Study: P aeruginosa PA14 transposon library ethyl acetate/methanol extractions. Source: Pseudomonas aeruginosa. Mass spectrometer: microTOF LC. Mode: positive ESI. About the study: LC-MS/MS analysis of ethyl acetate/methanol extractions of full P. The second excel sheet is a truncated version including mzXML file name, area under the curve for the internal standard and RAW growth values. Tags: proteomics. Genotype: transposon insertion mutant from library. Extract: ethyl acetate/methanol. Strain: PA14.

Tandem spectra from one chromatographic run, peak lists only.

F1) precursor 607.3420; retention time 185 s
110.0722;0.16
127.0645;0.11
183.1531;0.28
184.1535;0.14
185.1628;0.21
213.1579;0.10
217.1319;0.20
230.1130;1.00
233.1199;0.14
326.2139;0.14
337.2184;0.23
350.1579;0.10
365.2236;0.21
582.3578;0.13

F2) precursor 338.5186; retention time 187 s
70.0667;0.39
71.0666;0.14
84.0829;0.37
110.0737;1.00
120.0819;0.18
136.0808;0.15
159.0839;0.21
161.1082;0.29
181.1127;0.15
199.1428;0.18
217.1302;0.33
226.1432;0.15
244.1719;0.18
282.7311;0.16

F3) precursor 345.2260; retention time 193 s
70.0675;0.16
93.0425;0.12
110.0732;1.00
166.0596;0.19
172.1069;0.11
178.1329;0.36
203.0722;0.11
211.1384;0.17
223.1554;0.88
224.1604;0.11
229.1703;0.12
251.1528;0.57
252.1553;0.12
318.1143;0.11

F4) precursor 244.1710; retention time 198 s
111.9818;0.08
130.0596;0.10
135.0643;0.07
158.0610;0.12
159.0679;0.61
160.0693;0.16
172.0760;0.31
184.0698;0.18
186.0937;0.06
188.0728;0.13
206.9875;0.06
217.1320;0.08
242.1696;0.05
244.1688;1.00

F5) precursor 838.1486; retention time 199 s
120.0809;0.11
195.1219;0.14
198.1160;0.09
217.1414;0.09
242.1464;0.16
245.1121;1.00
340.1611;0.21
343.1681;0.08
358.2043;0.11
453.2430;0.14
454.2370;0.09
455.2643;0.18
583.3284;0.17
638.3566;0.08

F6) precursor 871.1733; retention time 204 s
197.1251;0.27
199.1059;0.28
226.1174;0.36
227.1019;0.44
229.1192;0.34
340.1624;0.69
342.1837;0.24
344.1798;1.00
427.2675;0.22
453.2470;0.31
455.2658;0.31
583.3213;0.26
635.3528;0.25
638.3539;0.23

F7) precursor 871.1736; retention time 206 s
195.1129;0.14
199.1050;0.19
230.1092;0.13
243.1127;0.11
315.1586;0.13
326.1845;0.13
344.1826;1.00
380.7610;0.11
425.2505;0.19
453.2395;0.12
455.2615;0.18
472.2936;0.13
583.3268;0.18
653.3679;0.19

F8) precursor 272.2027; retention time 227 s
84.0840;0.04
145.0728;0.07
159.0642;0.16
168.0787;0.05
172.0787;0.31
173.0778;0.05
175.0624;0.13
176.1013;0.06
184.0739;0.18
185.0806;0.07
200.1032;0.06
204.1266;0.07
270.1848;0.28
272.1991;1.00

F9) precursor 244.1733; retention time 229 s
159.0671;0.54
160.0737;0.06
172.0767;0.19
173.0794;0.05
184.0757;0.03
186.0863;0.02
242.1558;0.04
244.1702;1.00

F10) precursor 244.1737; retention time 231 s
130.0650;0.03
158.0602;0.03
159.0688;0.72
160.0718;0.06
172.0756;0.19
173.0831;0.04
184.0757;0.05
244.1702;1.00

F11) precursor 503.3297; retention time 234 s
152.0724;0.05
224.0807;0.07
242.1496;0.10
244.1688;1.00
245.1696;0.20
246.1633;0.10
256.1738;0.08
260.1593;0.62
261.1687;0.07
328.9713;0.09
358.1468;0.10
369.0979;0.05
409.1584;0.15
410.1598;0.12

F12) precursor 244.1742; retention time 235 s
159.0683;0.57
160.0722;0.10
172.0755;0.18
173.0822;0.04
184.0771;0.03
185.0817;0.02
242.1538;0.03
244.1719;1.00

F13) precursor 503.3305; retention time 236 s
162.0482;0.10
168.0833;0.07
172.0733;0.13
242.1495;0.06
244.1728;1.00
245.1757;0.19
258.1875;0.07
260.1622;0.60
261.1675;0.08
289.1011;0.07
329.1215;0.09
363.2189;0.07
409.1646;0.14
410.1739;0.09

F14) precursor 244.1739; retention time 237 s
158.0592;0.02
159.0687;0.50
160.0708;0.04
172.0760;0.20
173.0842;0.04
244.1714;1.00

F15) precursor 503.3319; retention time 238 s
159.0602;0.05
166.0487;0.05
215.1456;0.04
242.1499;0.06
244.1715;1.00
245.1691;0.24
258.2083;0.05
260.1661;0.38
386.9432;0.05
399.4431;0.05
409.1561;0.15
410.1642;0.05

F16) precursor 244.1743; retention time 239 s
159.0683;0.66
160.0726;0.06
172.0764;0.19
173.0856;0.03
244.1704;1.00

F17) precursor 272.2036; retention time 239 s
145.0573;0.05
158.0613;0.04
159.0679;0.26
160.0754;0.04
168.0749;0.05
172.0765;0.17
173.0794;0.05
175.0598;0.07
184.0769;0.11
185.0820;0.06
186.0909;0.08
199.0948;0.03
270.1841;0.30
272.2011;1.00

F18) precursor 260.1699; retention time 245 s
146.0611;0.05
147.0674;0.11
159.0699;0.11
160.0721;0.02
162.0538;0.02
172.0762;0.04
175.0639;0.46
176.0692;0.05
186.0909;0.04
188.0709;0.11
189.0777;0.03
200.1019;0.02
258.1845;0.03
260.1663;1.00

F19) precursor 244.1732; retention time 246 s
115.9966;0.06
121.0480;0.07
154.0788;0.06
159.0708;0.71
160.0665;0.06
172.0785;0.25
173.0881;0.06
229.9003;0.07
244.1714;1.00

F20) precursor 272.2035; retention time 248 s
158.0569;0.02
159.0679;0.41
160.0703;0.07
168.0773;0.03
172.0767;0.21
173.0803;0.03
175.0648;0.06
183.0641;0.03
184.0758;0.19
185.0803;0.13
186.0911;0.06
198.0919;0.06
270.1863;0.25
272.2017;1.00

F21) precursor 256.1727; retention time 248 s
125.0354;0.16
147.0682;0.13
158.0569;0.18
159.0708;1.00
160.0747;0.12
172.0767;0.33
173.0783;0.40
175.0620;0.87
184.0765;0.20
186.0800;0.16
188.0713;0.20
199.0923;0.15
253.9549;0.16
256.1746;0.61

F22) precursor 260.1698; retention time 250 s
146.0594;0.10
147.0690;0.22
159.0663;0.05
175.0634;1.00
176.0666;0.11
188.0699;0.18
189.0773;0.05
258.1834;0.07

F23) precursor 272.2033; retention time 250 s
116.0514;0.02
146.0571;0.02
159.0684;0.35
160.0741;0.04
162.0652;0.01
172.0772;0.18
173.0807;0.05
175.0653;0.02
184.0748;0.14
185.0838;0.06
186.0897;0.03
198.0926;0.02
270.1860;0.19
272.1998;1.00

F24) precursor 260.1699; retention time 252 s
146.0606;0.05
147.0677;0.11
159.0679;0.04
175.0633;0.53
176.0667;0.06
188.0701;0.09
258.1851;0.04
260.1659;1.00

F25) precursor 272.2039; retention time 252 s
130.0667;0.08
158.0613;0.09
159.0686;1.00
160.0735;0.15
162.0549;0.12
168.0827;0.09
172.0757;0.86
173.0782;0.16
175.0659;0.09
184.0738;0.70
185.0831;0.27
186.0900;0.17
198.0917;0.08
270.1836;0.78

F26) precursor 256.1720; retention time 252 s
132.0441;0.07
140.0350;0.07
146.0571;0.10
147.0689;0.15
159.0691;1.00
172.0781;0.28
173.0819;0.15
175.0648;0.22
183.0626;0.08
184.0737;0.31
185.0858;0.12
186.0649;0.24
195.1127;0.10
256.1727;0.18

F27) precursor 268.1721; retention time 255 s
92.0613;0.05
158.0636;0.05
159.0676;0.90
160.0765;0.08
167.0767;0.06
168.0831;0.15
172.0749;0.40
173.0785;0.10
176.1186;0.05
183.0628;0.06
184.0770;1.00
185.0859;0.55
186.0910;0.35
198.0927;0.20

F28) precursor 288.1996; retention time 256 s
158.0615;0.08
159.0668;0.49
160.0730;0.07
162.0540;0.15
172.0753;0.20
175.0639;0.12
176.0681;0.12
184.0764;0.15
185.0812;0.10
186.0867;0.16
198.0944;0.27
199.0943;0.07
286.1786;0.34
288.1974;1.00

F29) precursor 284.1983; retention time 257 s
159.0678;0.64
160.0708;0.15
162.0533;0.14
172.0730;0.26
174.0540;0.17
176.0679;0.14
184.0724;1.00
185.0809;0.13
186.0865;0.15
196.0758;0.13
198.0914;0.67
199.0988;0.20
212.1047;0.22
284.1982;0.14

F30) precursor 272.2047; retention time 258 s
159.0680;0.48
160.0724;0.04
162.0556;0.02
168.0822;0.03
172.0761;0.24
173.0816;0.04
175.0651;0.03
184.0759;0.19
185.0816;0.08
186.0911;0.05
198.0915;0.02
199.0961;0.02
270.1850;0.28
272.2014;1.00

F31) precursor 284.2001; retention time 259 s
146.0595;0.20
158.0635;0.20
159.0685;1.00
162.0548;0.36
172.0767;0.54
175.0594;0.17
183.0666;0.27
184.0766;0.89
185.0839;0.22
198.0925;0.76
210.0971;0.23
212.1115;0.24
226.1173;0.21
240.1365;0.33

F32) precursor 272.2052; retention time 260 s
158.0566;0.05
159.0680;1.00
160.0732;0.15
168.0797;0.05
172.0750;0.54
173.0793;0.11
184.0757;0.34
185.0807;0.23
186.0903;0.12
198.0928;0.05
270.1843;0.75

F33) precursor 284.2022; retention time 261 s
146.0567;0.16
158.0612;0.13
159.0696;0.52
160.0728;0.15
162.0541;0.16
172.0737;0.25
175.0633;0.19
183.0672;0.24
184.0772;0.48
186.0564;0.19
188.0710;0.12
198.0899;1.00
202.0860;0.13
240.1419;0.17

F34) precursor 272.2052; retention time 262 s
159.0685;1.00
160.0716;0.14
168.0806;0.07
172.0768;0.34
173.0812;0.10
175.0605;0.05
184.0755;0.36
185.0820;0.21
186.0887;0.11
198.0901;0.04
270.1848;0.58

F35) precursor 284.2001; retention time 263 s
158.0587;0.23
159.0658;0.72
160.0726;0.19
162.0563;0.41
172.0778;0.29
174.0576;0.19
175.0623;0.30
183.0675;0.25
184.0771;0.84
185.0853;0.18
186.0625;0.16
198.0901;1.00
212.1057;0.26
240.1361;0.15

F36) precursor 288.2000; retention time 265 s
158.0603;0.13
159.0679;0.75
160.0728;0.06
162.0555;0.18
172.0757;0.12
175.0630;0.12
183.0707;0.08
184.0762;0.23
185.0805;0.06
186.0903;0.20
198.0916;0.21
214.1208;0.05
286.1791;0.34
288.1964;1.00

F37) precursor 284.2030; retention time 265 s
158.0602;0.26
159.0663;0.45
162.0551;0.26
172.0760;0.54
175.0610;0.48
176.0651;0.15
183.0672;0.27
184.0758;0.96
185.0835;0.24
188.0696;0.16
198.0891;1.00
199.0933;0.19
212.1080;0.34
240.1352;0.17

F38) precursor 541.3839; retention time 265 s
159.0838;0.06
193.0968;0.08
226.9135;0.08
238.9757;0.07
239.8831;0.06
245.1340;0.07
270.1854;0.81
271.0558;0.07
271.1874;0.16
272.2012;1.00
273.2054;0.14
321.9220;0.06
337.2888;0.06
374.1599;0.08

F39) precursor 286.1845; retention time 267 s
146.0607;0.08
158.0598;0.22
159.0681;1.00
160.0746;0.10
162.0528;0.11
172.0768;0.20
175.0628;0.17
183.0663;0.12
184.0758;0.38
185.0835;0.07
186.0881;0.27
198.0918;0.57
226.1211;0.07
286.1804;0.78

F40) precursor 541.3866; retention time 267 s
185.0814;0.04
253.1324;0.05
270.1869;0.82
271.1899;0.23
271.3167;0.04
272.2005;1.00
273.2022;0.12
273.9584;0.04
298.2326;0.04
313.1540;0.05
385.3144;0.06
432.3365;0.05

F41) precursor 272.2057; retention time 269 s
159.0692;0.42
160.0730;0.06
168.0812;0.02
172.0762;0.19
173.0812;0.04
175.0639;0.02
184.0761;0.16
185.0826;0.10
186.0890;0.04
198.0901;0.02
270.1859;0.24
272.2021;1.00

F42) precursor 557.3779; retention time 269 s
132.0440;0.09
172.0732;0.07
185.0862;0.07
198.0929;0.07
270.1855;0.62
271.1923;0.23
272.1994;0.94
273.1042;0.07
273.2099;0.23
284.2013;0.19
285.1974;0.08
286.1795;1.00
288.1972;0.37
434.4592;0.07

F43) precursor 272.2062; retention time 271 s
159.0692;0.42
160.0726;0.05
168.0806;0.03
172.0767;0.20
173.0815;0.04
184.0766;0.18
185.0828;0.11
186.0892;0.04
270.1865;0.27
272.2032;1.00

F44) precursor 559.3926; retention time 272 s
93.9668;0.06
116.0720;0.06
260.1679;0.06
270.1830;0.51
271.1911;0.19
272.2028;1.00
273.2020;0.24
286.1867;0.37
287.1855;0.06
288.1930;0.68
289.1974;0.17
360.1954;0.09
445.6914;0.06
481.7570;0.07

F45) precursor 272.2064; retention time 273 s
159.0695;0.47
160.0732;0.06
168.0813;0.02
172.0768;0.23
173.0820;0.05
184.0767;0.17
185.0817;0.08
186.0905;0.05
270.1863;0.24
272.2036;1.00

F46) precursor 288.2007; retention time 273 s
158.0622;0.04
159.0683;0.62
160.0710;0.07
162.0557;0.11
172.0769;0.13
175.0620;0.07
186.0909;0.14
270.1857;0.03
286.1815;0.05
288.1977;1.00

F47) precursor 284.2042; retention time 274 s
158.0593;0.14
159.0687;0.76
160.0754;0.18
162.0567;0.12
172.0746;0.33
174.0578;0.15
175.0648;0.51
176.0692;0.12
184.0761;0.46
185.0838;0.16
188.0699;0.14
189.0747;0.17
198.0918;1.00
284.2016;0.75

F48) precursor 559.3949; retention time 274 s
270.1858;0.31
271.1900;0.10
272.2012;1.00
273.2018;0.13
286.1817;0.04
288.1983;0.56
289.1986;0.12

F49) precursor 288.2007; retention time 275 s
158.0613;0.04
159.0690;0.56
160.0699;0.06
162.0548;0.14
172.0761;0.13
173.0808;0.02
175.0639;0.09
176.0720;0.02
186.0913;0.17
188.0721;0.03
214.1239;0.02
270.1856;0.03
288.1970;1.00

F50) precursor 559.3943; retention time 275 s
172.0730;0.05
270.1842;0.21
271.1859;0.04
272.2003;1.00
272.9355;0.04
273.2026;0.10
288.1974;0.40
289.1975;0.13

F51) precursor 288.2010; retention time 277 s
158.0595;0.10
159.0684;1.00
160.0707;0.09
162.0551;0.25
172.0754;0.23
173.0818;0.04
175.0629;0.18
176.0681;0.05
186.0907;0.32
187.0912;0.04
200.1061;0.04
270.1820;0.07
286.1843;0.06

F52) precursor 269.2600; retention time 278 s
103.0547;0.06
158.0644;0.07
159.0698;0.95
160.0741;0.07
167.0763;0.07
168.0830;0.30
172.0761;0.29
173.0839;0.09
184.0738;1.00
185.0816;0.77
186.0929;0.15
198.0886;0.13
199.0973;0.08
200.1032;0.08

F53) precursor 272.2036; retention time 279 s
130.0685;0.02
145.0494;0.03
146.0551;0.02
159.0680;0.34
160.0743;0.03
172.0746;0.17
175.0618;0.04
184.0771;0.12
185.0828;0.09
186.0850;0.03
198.0900;0.04
270.1858;0.13
272.2001;1.00

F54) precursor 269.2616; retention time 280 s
159.0691;1.00
162.0640;0.07
168.0793;0.19
172.0746;0.72
173.0777;0.27
184.0760;0.60
185.0823;0.83
186.0890;0.20
198.0887;0.26
200.1031;0.10
210.0795;0.07

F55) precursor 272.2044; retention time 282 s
159.0673;0.26
160.0760;0.03
172.0759;0.13
173.0821;0.02
174.0900;0.02
175.0540;0.02
184.0762;0.13
185.0788;0.04
186.0917;0.05
187.0954;0.02
188.0723;0.03
198.0917;0.02
270.1835;0.21
272.2007;1.00

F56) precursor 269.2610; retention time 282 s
146.0646;0.07
158.0644;0.07
159.0687;1.00
162.0597;0.07
167.0187;0.05
168.0816;0.10
172.0749;0.36
182.0892;0.07
183.0812;0.09
184.0740;0.57
185.0814;0.32
198.1065;0.08
199.0999;0.12
252.1694;0.07

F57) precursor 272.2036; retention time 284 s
146.0597;0.03
159.0695;0.14
160.0720;0.04
172.0741;0.14
173.0753;0.03
174.1028;0.02
175.0611;0.08
183.0715;0.02
184.0760;0.12
185.0808;0.08
186.0918;0.02
219.9494;0.02
270.1852;0.12
272.1995;1.00

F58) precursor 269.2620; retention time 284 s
153.9094;0.08
158.0524;0.12
159.0651;0.93
168.0834;0.19
172.0755;0.43
173.0866;0.07
182.0982;0.07
184.0775;1.00
185.0834;0.57
186.0904;0.16
198.0922;0.13
224.0617;0.13
228.1350;0.12
236.1174;0.10

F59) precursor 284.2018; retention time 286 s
146.0632;0.11
159.0696;0.34
172.0782;0.28
174.0544;0.36
175.0629;0.41
184.0755;0.48
185.0783;0.25
186.0551;0.55
188.0727;0.27
192.0623;0.16
198.0918;0.13
200.0738;0.33
209.1113;0.11
284.2024;1.00

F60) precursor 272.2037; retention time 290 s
146.0573;0.04
147.0723;0.05
159.0668;0.20
162.0564;0.03
172.0744;0.17
173.0869;0.02
175.0632;0.10
184.0759;0.11
185.0852;0.06
186.0863;0.07
198.0902;0.02
201.1058;0.03
270.1870;0.11
272.2005;1.00

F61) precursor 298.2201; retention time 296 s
159.0685;0.54
160.0693;0.08
168.0812;0.08
172.0775;0.33
173.0838;0.12
183.0630;0.06
184.0772;0.21
185.0852;0.17
186.0913;0.07
198.0945;0.05
210.0926;0.04
211.1027;0.08
296.2014;0.09
298.2177;1.00

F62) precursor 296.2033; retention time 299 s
159.0694;0.58
160.0773;0.14
168.0815;0.19
172.0764;0.71
183.0707;0.28
184.0750;1.00
185.0835;0.35
186.0939;0.15
196.0789;0.16
198.0954;0.32
200.1039;0.20
210.0855;0.29
211.1021;0.13
296.2045;0.51

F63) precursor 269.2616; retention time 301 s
151.1071;0.40
159.0638;0.16
160.0906;0.33
172.0787;0.43
176.0677;0.23
184.0737;1.00
209.0834;0.33
224.1379;0.30
231.0904;0.28

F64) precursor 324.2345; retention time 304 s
138.0584;0.23
159.0715;0.52
172.0793;0.52
175.1134;0.38
184.0732;0.31
185.0863;0.49
185.1818;0.24
188.0639;0.28
198.0903;1.00
199.0984;0.42
218.1381;0.17
228.1349;0.20
240.1699;0.23
246.1833;0.20

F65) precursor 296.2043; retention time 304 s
159.0694;0.76
168.0786;0.20
172.0750;0.72
173.0905;0.07
184.0033;0.12
184.0761;1.00
185.0828;0.57
186.0878;0.30
197.0855;0.14
198.0890;0.25
199.1040;0.16
200.1014;0.08
221.0947;0.10
254.1578;0.07

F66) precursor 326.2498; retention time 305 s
70.9968;0.08
145.0574;0.07
146.0262;0.08
159.0693;0.28
160.0760;0.25
162.0510;0.10
172.0744;0.36
173.0828;0.10
184.0703;0.15
190.0338;0.11
199.0999;0.08
216.1092;0.07
324.2277;0.15
326.2466;1.00

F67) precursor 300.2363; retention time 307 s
159.0668;0.30
160.0729;0.03
168.0783;0.01
172.0749;0.22
173.0822;0.02
184.0759;0.11
185.0828;0.09
186.0888;0.04
198.0904;0.02
298.2152;0.29
300.2326;1.00

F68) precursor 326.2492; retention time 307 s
146.0295;0.04
159.0644;0.11
160.0783;0.07
172.0739;0.30
173.0847;0.04
175.0609;0.07
184.0756;0.13
186.0846;0.04
197.0762;0.04
198.0925;0.23
200.1050;0.06
239.1137;0.04
324.2307;0.34
326.2446;1.00

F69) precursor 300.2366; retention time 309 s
159.0684;0.28
160.0753;0.04
168.0804;0.01
172.0754;0.21
173.0816;0.07
184.0769;0.12
185.0829;0.05
186.0879;0.04
198.0897;0.01
298.2171;0.23
300.2334;1.00

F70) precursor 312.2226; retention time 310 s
147.0683;0.52
159.0630;0.56
170.0977;0.48
172.0726;0.67
174.0609;0.30
175.0650;1.00
176.0703;0.55
186.0898;0.54
188.0747;0.90
198.0905;0.98
208.0804;0.33
240.1346;0.35
263.1199;0.33
312.2270;0.42

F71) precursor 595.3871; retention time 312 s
199.1042;0.05
227.1158;0.07
230.1034;0.09
240.9215;0.07
300.2351;0.12
302.1645;0.05
303.1404;0.05
309.1068;0.05
331.1785;0.07
365.1535;0.05
409.1964;0.05
509.2815;0.05
513.1294;0.05
595.3856;1.00

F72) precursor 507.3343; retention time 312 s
93.0671;0.04
95.0886;0.06
97.0604;0.07
109.1051;0.06
111.0854;0.07
135.1147;0.21
153.1265;1.00
154.1315;0.16
171.1385;0.33
172.1404;0.17
177.0759;0.05
289.2966;0.06
504.4311;0.05
507.3309;0.30

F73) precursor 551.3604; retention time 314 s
99.0824;0.11
139.0714;0.10
156.0757;0.11
172.0065;0.10
257.0928;0.10
261.1148;0.09
274.1062;0.09
293.2343;0.08
296.6826;0.12
301.0352;0.08
310.1384;0.11
379.1711;0.38
411.2100;0.08
551.3524;1.00

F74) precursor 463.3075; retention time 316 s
168.0667;0.08
203.0265;0.08
261.1661;0.06
303.2731;0.10
337.1604;0.10
463.3021;1.00

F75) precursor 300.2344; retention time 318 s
122.0456;0.05
153.0406;0.10
159.0680;0.47
172.0746;0.19
173.0864;0.13
174.0857;0.06
178.0438;0.08
184.0719;0.27
185.0809;0.08
215.0890;0.06
252.1900;0.06
291.0333;0.07
298.2194;0.47
300.2325;1.00

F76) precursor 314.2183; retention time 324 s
104.0537;0.25
159.0679;0.23
161.0516;0.17
162.0562;0.30
172.0732;0.43
173.0851;0.20
175.0618;1.00
176.0761;0.32
186.0884;0.23
188.0701;0.49
202.0879;0.18
224.8922;0.18
312.2312;0.78
314.2203;0.78

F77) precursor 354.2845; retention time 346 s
82.0625;0.41
159.1078;0.39
172.0755;1.00
186.0758;0.44
284.2010;0.42
296.2538;0.67

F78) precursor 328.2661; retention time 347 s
70.0708;0.03
147.0678;0.03
159.0664;0.17
160.0742;0.04
161.0677;0.03
172.0738;0.16
173.0778;0.03
184.0756;0.11
185.0818;0.03
186.0874;0.04
243.1520;0.04
246.1329;0.03
326.2459;0.06
328.2620;1.00

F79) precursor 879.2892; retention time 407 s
116.0531;0.08
172.1136;0.24
286.0364;0.07
471.1049;1.00
472.1053;0.14
473.1039;0.48
474.1084;0.08
537.4000;0.05

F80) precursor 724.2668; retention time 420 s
271.1982;0.05
399.0840;0.06
415.1046;0.07
416.1074;0.05
433.1268;0.06
627.1608;0.11
667.1993;0.14
668.2050;0.11
683.2311;1.00
684.2358;0.31
685.2361;0.45
685.4390;0.68
686.2390;0.14
686.4443;0.24

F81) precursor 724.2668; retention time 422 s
319.1519;0.07
359.0486;0.10
377.0610;0.08
399.0802;0.15
415.1044;0.07
549.2241;0.07
667.2080;0.14
683.2347;1.00
684.2435;0.50
685.2327;0.45
685.4437;0.68
686.2277;0.13
686.4409;0.18
687.2397;0.10

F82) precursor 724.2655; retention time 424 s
314.2621;0.05
351.0493;0.05
399.0757;0.07
415.1132;0.10
627.1642;0.06
667.1996;0.26
669.2080;0.05
683.2362;1.00
684.2457;0.37
685.2338;0.48
685.4423;0.61
686.2313;0.16
686.4411;0.42
687.2239;0.05

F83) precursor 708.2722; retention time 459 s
299.0235;0.07
317.0356;0.09
335.0622;0.04
383.0850;0.06
385.0854;0.05
433.1210;0.09
651.2011;0.20
653.2040;0.05
667.2362;1.00
668.2402;0.38
669.2355;0.60
670.2354;0.17
671.2130;0.05
685.2457;0.09

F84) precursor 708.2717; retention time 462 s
299.0298;0.10
317.0381;0.12
333.0537;0.07
335.0391;0.07
383.0842;0.06
433.1166;0.12
435.1205;0.05
651.2029;0.17
653.2051;0.05
667.2383;1.00
668.2402;0.36
669.2340;0.41
670.2368;0.14
685.2497;0.05

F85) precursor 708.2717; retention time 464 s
279.1215;0.06
319.0362;0.06
333.0500;0.06
383.0840;0.15
399.0776;0.07
433.1243;0.06
463.0592;0.08
651.2128;0.20
652.2201;0.08
653.2007;0.10
667.2444;1.00
668.2449;0.38
669.2379;0.45
670.2408;0.18
